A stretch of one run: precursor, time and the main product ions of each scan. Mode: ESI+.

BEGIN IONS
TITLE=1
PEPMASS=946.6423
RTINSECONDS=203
602.360 999
946.654 116
END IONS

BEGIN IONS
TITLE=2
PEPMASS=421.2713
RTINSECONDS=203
59.061 145
113.000 186
169.028 999
212.947 82
240.984 109
256.973 112
256.998 269
257.007 87
301.005 121
421.273 899
END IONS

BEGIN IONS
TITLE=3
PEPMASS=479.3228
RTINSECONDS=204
59.062 513
195.036 91
314.970 145
315.019 48
358.954 19
397.001 102
461.382 59
479.324 999
END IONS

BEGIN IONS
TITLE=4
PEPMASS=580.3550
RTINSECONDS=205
116.968 107
195.037 999
580.350 219
END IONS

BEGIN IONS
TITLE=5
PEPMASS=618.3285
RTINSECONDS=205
282.249 7
495.867 12
558.225 9
559.169 9
601.306 10
601.352 31
616.342 22
618.330 999
END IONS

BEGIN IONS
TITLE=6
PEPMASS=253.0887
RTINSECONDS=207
59.063 407
116.968 668
134.979 60
195.036 999
253.087 136
END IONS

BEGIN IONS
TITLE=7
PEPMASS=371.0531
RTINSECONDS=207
59.063 333
116.968 394
129.053 84
134.976 83
195.036 636
268.957 76
328.999 126
329.016 222
353.036 64
371.054 999
END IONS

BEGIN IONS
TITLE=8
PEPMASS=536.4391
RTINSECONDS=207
281.054 334
326.966 189
442.359 145
460.368 248
460.385 162
478.202 169
478.388 999
503.123 111
519.136 251
536.440 615
END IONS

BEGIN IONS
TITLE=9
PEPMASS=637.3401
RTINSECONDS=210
165.033 21
239.082 7
241.062 11
297.127 29
353.186 110
473.023 7
525.173 17
525.215 30
581.273 200
637.340 999
END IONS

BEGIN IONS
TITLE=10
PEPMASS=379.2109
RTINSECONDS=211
149.023 614
195.034 238
214.953 999
217.014 209
256.960 442
257.003 296
258.971 206
279.090 261
280.095 492
361.364 324
END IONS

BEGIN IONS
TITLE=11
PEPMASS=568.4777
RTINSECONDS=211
284.299 56
327.196 55
497.427 113
510.306 98
515.439 119
515.456 81
533.453 297
551.450 346
551.481 62
568.478 999
END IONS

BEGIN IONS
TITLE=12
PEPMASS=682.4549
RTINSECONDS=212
59.064 131
195.031 35
525.180 29
553.335 37
637.319 69
637.346 67
665.435 49
665.462 173
665.485 35
682.456 999
END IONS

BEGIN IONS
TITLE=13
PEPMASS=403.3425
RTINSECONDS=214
59.064 79
149.132 120
209.050 81
259.064 113
260.959 249
280.927 517
282.969 94
298.990 97
342.962 95
385.329 999
END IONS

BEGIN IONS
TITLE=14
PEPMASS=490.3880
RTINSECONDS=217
83.090 59
100.112 999
195.037 124
196.042 45
237.085 50
321.025 87
386.032 127
389.077 128
455.346 164
473.285 35
END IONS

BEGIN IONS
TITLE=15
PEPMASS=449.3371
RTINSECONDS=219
59.063 916
153.125 45
195.035 130
196.032 41
238.947 52
279.218 57
279.234 71
297.259 61
372.986 65
449.338 999
END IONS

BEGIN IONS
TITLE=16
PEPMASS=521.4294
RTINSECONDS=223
59.063 257
116.967 78
184.072 49
195.037 344
445.369 23
504.307 61
504.411 40
521.429 999
END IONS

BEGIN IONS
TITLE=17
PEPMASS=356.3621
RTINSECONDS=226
59.063 999
161.097 132
176.121 52
177.089 51
194.918 36
249.184 267
321.195 46
339.301 68
339.330 103
356.365 519
END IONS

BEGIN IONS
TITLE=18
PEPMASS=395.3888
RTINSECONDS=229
89.069 109
109.104 323
195.123 432
201.044 438
201.071 164
280.176 194
294.001 199
335.058 495
378.271 150
395.384 999
END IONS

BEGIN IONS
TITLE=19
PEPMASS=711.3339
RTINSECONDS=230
59.062 60
59.067 20
100.118 9
219.185 18
426.308 43
626.417 22
651.241 30
651.396 53
651.446 30
711.337 999
END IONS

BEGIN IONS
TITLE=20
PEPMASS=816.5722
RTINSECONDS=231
184.073 132
185.078 8
696.400 14
772.387 7
798.569 172
816.572 999
END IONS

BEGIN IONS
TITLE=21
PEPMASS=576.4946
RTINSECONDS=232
243.214 41
279.219 57
279.235 227
496.426 45
517.347 78
523.468 58
541.445 122
541.465 39
559.472 999
576.491 711
END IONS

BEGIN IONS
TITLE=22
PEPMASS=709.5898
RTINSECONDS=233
117.093 45
175.132 105
233.177 89
291.218 33
425.310 999
594.517 33
692.559 302
709.595 302
END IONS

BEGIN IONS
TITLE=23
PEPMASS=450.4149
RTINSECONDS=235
59.062 194
89.060 94
151.096 180
341.052 94
347.317 999
415.355 262
433.151 133
433.210 83
433.383 429
450.412 504
END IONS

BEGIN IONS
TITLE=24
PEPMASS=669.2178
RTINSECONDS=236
59.063 198
184.070 31
195.033 71
339.871 33
354.200 31
624.755 25
651.375 39
652.320 33
652.367 319
669.218 999
END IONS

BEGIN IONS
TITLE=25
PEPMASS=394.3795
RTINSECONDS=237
59.062 999
148.891 47
149.022 91
232.981 72
232.995 42
293.002 89
311.016 46
377.260 217
377.330 221
394.380 418
END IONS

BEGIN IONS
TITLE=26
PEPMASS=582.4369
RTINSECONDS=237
59.062 21
70.070 18
88.076 132
195.028 57
519.488 12
582.435 999
END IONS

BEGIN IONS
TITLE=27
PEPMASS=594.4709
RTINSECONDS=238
100.113 128
184.073 23
259.064 24
279.230 163
487.052 37
523.436 23
541.450 62
559.471 277
577.481 202
594.470 999
END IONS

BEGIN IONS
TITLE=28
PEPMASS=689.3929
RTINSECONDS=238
116.971 146
195.036 999
259.061 49
372.158 78
481.040 89
654.417 52
654.453 104
689.400 368
END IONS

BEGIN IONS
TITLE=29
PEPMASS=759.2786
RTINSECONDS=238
59.063 113
184.073 521
195.039 93
371.055 999
416.039 90
430.088 115
504.104 124
548.917 104
565.064 316
565.107 140
END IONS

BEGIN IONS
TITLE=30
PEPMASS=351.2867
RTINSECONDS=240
116.969 52
128.954 102
146.879 48
148.886 78
195.040 122
232.979 252
246.869 50
292.991 54
334.297 102
351.283 999
END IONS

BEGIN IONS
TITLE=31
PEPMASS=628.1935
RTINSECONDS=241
223.063 252
266.999 209
281.051 180
341.018 185
355.070 932
371.101 999
429.087 168
445.120 279
593.155 83
628.193 559
END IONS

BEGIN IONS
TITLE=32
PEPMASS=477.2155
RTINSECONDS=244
117.008 100
147.018 70
165.030 142
183.041 238
198.989 53
229.002 607
379.108 164
417.153 35
435.167 999
477.210 470
END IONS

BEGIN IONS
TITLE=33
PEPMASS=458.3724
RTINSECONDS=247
334.316 488
335.329 488
351.314 233
352.333 350
353.333 540
363.314 316
398.326 331
441.334 320
441.350 999
458.368 710
END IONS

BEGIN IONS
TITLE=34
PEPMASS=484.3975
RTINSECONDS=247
97.101 464
449.403 999
END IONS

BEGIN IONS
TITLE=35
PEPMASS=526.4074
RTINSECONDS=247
88.077 829
89.062 178
133.084 277
177.109 160
283.178 73
327.200 999
405.940 88
448.264 69
509.382 49
509.411 221
END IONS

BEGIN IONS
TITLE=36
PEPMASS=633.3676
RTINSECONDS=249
116.970 75
195.035 999
373.110 54
498.138 62
573.409 67
575.360 67
615.191 69
616.176 350
616.221 69
633.368 349
END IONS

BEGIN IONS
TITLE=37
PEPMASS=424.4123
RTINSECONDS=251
100.114 906
133.088 307
149.024 185
167.028 164
239.148 999
364.209 218
407.244 422
407.330 588
407.363 294
424.416 633
END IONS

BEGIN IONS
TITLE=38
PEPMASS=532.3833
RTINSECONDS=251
259.156 199
313.274 347
353.299 145
370.331 119
403.201 155
412.151 126
456.363 132
497.385 632
515.298 140
532.384 999
END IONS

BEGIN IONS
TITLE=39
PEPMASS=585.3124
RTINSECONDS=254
116.969 118
195.035 999
END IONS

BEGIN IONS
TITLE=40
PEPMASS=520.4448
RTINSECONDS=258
59.062 187
100.115 128
177.050 256
184.073 999
195.032 215
309.189 270
479.224 336
502.347 430
503.307 172
503.321 574
END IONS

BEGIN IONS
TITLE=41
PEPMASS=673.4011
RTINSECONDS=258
59.063 47
116.968 124
195.036 999
479.166 67
509.265 35
509.279 168
574.422 73
613.389 76
656.498 78
673.398 630
END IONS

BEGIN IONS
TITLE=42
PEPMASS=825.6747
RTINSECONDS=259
117.091 42
175.132 81
233.174 68
291.214 49
541.392 999
808.651 339
825.675 664
END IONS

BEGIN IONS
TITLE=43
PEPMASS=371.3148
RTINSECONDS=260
59.063 318
116.969 464
129.055 74
134.977 63
195.036 999
268.267 56
268.950 135
310.997 165
329.007 207
371.318 81
END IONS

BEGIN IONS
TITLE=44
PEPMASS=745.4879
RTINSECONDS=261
163.112 34
219.174 952
672.397 30
728.456 114
745.481 999
END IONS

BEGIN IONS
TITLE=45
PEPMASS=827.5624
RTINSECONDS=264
184.073 616
304.015 138
541.382 236
542.391 157
664.355 160
730.553 305
765.409 156
767.458 999
810.643 177
810.672 192
END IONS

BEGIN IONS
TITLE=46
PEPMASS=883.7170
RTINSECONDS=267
117.091 35
175.132 71
233.174 58
291.217 38
599.432 999
866.685 322
883.717 746
END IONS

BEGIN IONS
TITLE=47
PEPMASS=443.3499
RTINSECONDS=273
59.063 104
236.929 487
339.004 999
357.019 256
383.328 265
425.350 280
426.328 654
END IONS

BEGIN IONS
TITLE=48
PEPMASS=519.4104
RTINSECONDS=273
59.062 223
195.038 155
361.327 417
459.030 148
501.342 325
501.367 155
501.382 207
501.441 124
517.754 95
519.411 999
END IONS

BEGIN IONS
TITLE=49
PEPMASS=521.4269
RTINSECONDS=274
59.063 664
116.968 87
184.148 66
195.031 172
195.043 382
256.968 103
360.323 275
376.301 260
459.284 138
521.426 999
END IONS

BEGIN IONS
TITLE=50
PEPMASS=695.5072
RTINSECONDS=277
59.063 11
472.448 10
512.445 230
580.536 220
636.432 310
660.447 10
695.509 999
END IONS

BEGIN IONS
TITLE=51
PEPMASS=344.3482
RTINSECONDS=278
152.067 51
215.029 62
251.048 39
327.080 778
327.203 111
327.227 30
327.285 24
344.353 999
END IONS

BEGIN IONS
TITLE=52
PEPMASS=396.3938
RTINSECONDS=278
59.063 999
149.023 109
379.217 43
396.394 327
END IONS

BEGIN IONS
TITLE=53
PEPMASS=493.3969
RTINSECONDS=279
59.062 803
223.059 182
239.000 933
308.111 642
363.165 77
364.179 946
373.001 588
420.236 999
433.030 507
476.309 532
END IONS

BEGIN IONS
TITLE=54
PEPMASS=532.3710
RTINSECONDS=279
116.968 130
134.978 33
195.036 999
532.366 129
END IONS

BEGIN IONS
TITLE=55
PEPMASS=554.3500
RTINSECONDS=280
73.044 73
216.908 84
217.019 999
223.069 252
355.074 280
360.340 109
371.096 341
371.112 110
436.318 299
519.439 130
END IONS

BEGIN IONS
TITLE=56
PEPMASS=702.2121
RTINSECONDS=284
223.063 177
281.049 201
341.017 353
355.071 728
371.097 698
429.087 443
445.117 513
643.293 295
644.305 186
702.209 999
END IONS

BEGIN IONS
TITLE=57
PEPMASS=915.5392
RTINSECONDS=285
195.033 145
237.083 640
275.089 78
295.137 456
579.272 67
679.356 55
797.429 999
816.335 56
816.358 67
857.488 997
END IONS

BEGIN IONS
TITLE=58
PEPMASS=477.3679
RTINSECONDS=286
213.164 41
215.144 102
223.052 167
243.176 43
271.205 180
279.113 267
305.033 137
335.176 587
361.096 409
417.158 999
END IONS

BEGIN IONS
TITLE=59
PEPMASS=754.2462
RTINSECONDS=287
58.079 51
134.089 77
621.282 139
621.313 834
622.314 223
694.351 999
754.239 184
END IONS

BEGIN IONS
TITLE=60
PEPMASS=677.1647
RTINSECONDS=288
184.074 999
185.084 367
557.022 278
579.541 379
617.150 293
617.174 537
617.198 440
END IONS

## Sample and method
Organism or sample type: Homo sapiens
Method: QTOF positive mode
Time: baseline before first ECT
Clinical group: treatment-resistant depression
Material: blood plasma
Treatment: electroconvulsive therapy
Project: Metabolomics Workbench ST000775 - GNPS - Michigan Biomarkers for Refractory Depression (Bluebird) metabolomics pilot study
